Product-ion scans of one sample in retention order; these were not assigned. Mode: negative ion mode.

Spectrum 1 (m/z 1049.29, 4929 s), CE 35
709.92,100%|795.66,26%

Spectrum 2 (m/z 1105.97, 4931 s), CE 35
643.94,7%|743.84,6%|776.02,2%|794.02,4%|875.84,5%|893.91,4%|895.00,2%|1065.85,5%|1085.72,100%|1086.83,27%

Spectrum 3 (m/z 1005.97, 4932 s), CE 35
643.95,11%|675.93,3%|773.94,3%|775.91,5%|875.83,6%|965.89,9%|985.89,100%|986.98,10%|987.90,7%

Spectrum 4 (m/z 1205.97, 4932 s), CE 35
723.81,2%|740.21,2%|893.96,2%|975.69,2%|993.63,5%|1075.87,2%|1165.93,12%|1185.77,100%|1186.83,29%|1188.04,3%

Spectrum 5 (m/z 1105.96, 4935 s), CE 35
603.96,2%|643.97,7%|744.15,3%|894.00,7%|994.09,4%|1065.72,10%|1085.80,100%|1086.89,25%

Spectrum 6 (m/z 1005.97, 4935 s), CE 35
544.18,6%|643.85,6%|743.87,8%|773.91,3%|793.75,3%|893.93,7%|965.80,9%|968.57,3%|985.89,100%|986.80,26%

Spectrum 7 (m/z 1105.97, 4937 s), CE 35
643.96,3%|793.99,3%|875.93,5%|893.81,10%|975.85,2%|1065.93,4%|1085.79,100%|1086.76,24%

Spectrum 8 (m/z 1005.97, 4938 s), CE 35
582.08,4%|743.97,8%|775.96,11%|789.87,3%|794.81,4%|875.81,5%|966.05,4%|985.75,100%|986.81,13%|987.91,8%

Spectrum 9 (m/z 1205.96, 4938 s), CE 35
743.93,3%|843.85,4%|876.04,4%|893.88,5%|993.86,4%|1076.54,3%|1165.89,3%|1185.79,100%|1186.84,21%|1187.68,3%

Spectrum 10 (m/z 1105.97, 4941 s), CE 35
644.09,3%|745.03,2%|793.79,7%|876.00,3%|893.88,7%|975.87,7%|1065.77,4%|1066.87,5%|1085.84,100%|1086.76,16%

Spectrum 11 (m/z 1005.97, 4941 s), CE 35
544.03,6%|694.03,7%|743.82,12%|745.10,5%|794.45,6%|807.86,6%|875.89,14%|965.75,7%|985.83,100%|986.82,29%

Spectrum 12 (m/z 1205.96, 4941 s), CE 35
591.20,3%|725.67,3%|743.79,6%|843.73,4%|946.93,5%|964.65,4%|1165.81,10%|1185.82,100%|1186.75,18%|1187.35,4%

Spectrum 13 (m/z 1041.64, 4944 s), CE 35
372.47,2%|545.00,8%|631.21,100%|635.81,6%|676.42,4%|845.05,4%|857.24,94%|858.98,3%|986.83,6%

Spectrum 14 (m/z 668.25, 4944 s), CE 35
262.00,76%|304.07,26%|322.94,20%|404.98,21%|446.83,100%|447.95,23%|465.13,66%|515.41,21%|608.79,27%|627.07,23%

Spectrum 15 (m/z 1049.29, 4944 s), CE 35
507.18,18%|524.87,11%|607.88,6%|625.88,4%|668.09,75%|669.17,13%|709.97,100%|711.22,16%|727.73,22%|1029.65,5%

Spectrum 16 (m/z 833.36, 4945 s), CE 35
463.02,3%|589.99,16%|591.94,6%|599.29,100%|600.37,33%

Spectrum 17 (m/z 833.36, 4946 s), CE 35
589.84,20%|590.99,3%|591.95,8%|599.28,100%|600.25,28%

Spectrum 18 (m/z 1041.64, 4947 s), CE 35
404.28,3%|545.24,5%|587.25,4%|631.21,100%|857.21,81%

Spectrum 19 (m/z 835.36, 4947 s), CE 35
340.98,2%|589.92,7%|591.21,5%|592.07,11%|599.27,100%|600.30,34%|601.31,9%

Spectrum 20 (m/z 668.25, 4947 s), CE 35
261.99,83%|405.06,23%|446.97,100%|447.98,23%|465.05,26%|608.63,70%|609.70,28%|610.66,65%|611.69,28%|626.05,30%

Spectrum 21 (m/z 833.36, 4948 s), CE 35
589.76,20%|590.89,4%|591.97,9%|599.32,100%|600.32,25%|775.24,2%

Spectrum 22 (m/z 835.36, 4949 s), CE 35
340.87,2%|462.96,2%|589.96,6%|591.85,8%|592.91,2%|599.32,100%|600.35,36%|601.52,8%

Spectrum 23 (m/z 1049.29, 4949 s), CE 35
464.90,10%|506.95,16%|524.81,18%|608.32,6%|625.78,9%|668.03,76%|669.04,8%|710.01,100%|711.15,11%|727.93,20%

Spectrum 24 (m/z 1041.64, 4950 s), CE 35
404.12,3%|452.25,5%|545.29,6%|556.76,3%|631.14,83%|797.94,5%|850.88,3%|857.31,100%|971.22,3%|993.74,5%

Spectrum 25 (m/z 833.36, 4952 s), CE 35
341.10,7%|417.13,4%|460.87,6%|462.83,9%|589.95,41%|591.13,9%|591.92,7%|599.41,100%|600.25,42%|789.52,6%

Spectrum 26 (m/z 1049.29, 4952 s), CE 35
422.89,6%|465.06,6%|506.93,26%|524.88,8%|625.64,7%|668.00,100%|669.11,16%|710.01,95%|711.07,17%|727.74,15%

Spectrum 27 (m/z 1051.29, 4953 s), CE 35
464.99,6%|507.07,16%|524.66,21%|668.11,72%|669.04,15%|709.96,100%|711.04,25%|727.83,21%|728.80,9%|828.39,5%

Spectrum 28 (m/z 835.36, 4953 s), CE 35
304.17,2%|462.87,10%|576.51,2%|589.89,8%|591.41,4%|592.03,10%|593.15,4%|599.34,100%|600.41,33%|601.42,4%

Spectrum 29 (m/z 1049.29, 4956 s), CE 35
465.10,20%|507.15,27%|524.55,10%|625.81,16%|668.18,85%|668.98,12%|709.99,100%|711.13,8%|727.89,36%|813.98,10%

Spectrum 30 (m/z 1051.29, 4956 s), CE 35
465.23,10%|507.03,9%|524.60,16%|625.56,11%|668.15,100%|669.05,4%|710.03,81%|711.11,24%|727.75,30%|728.74,8%
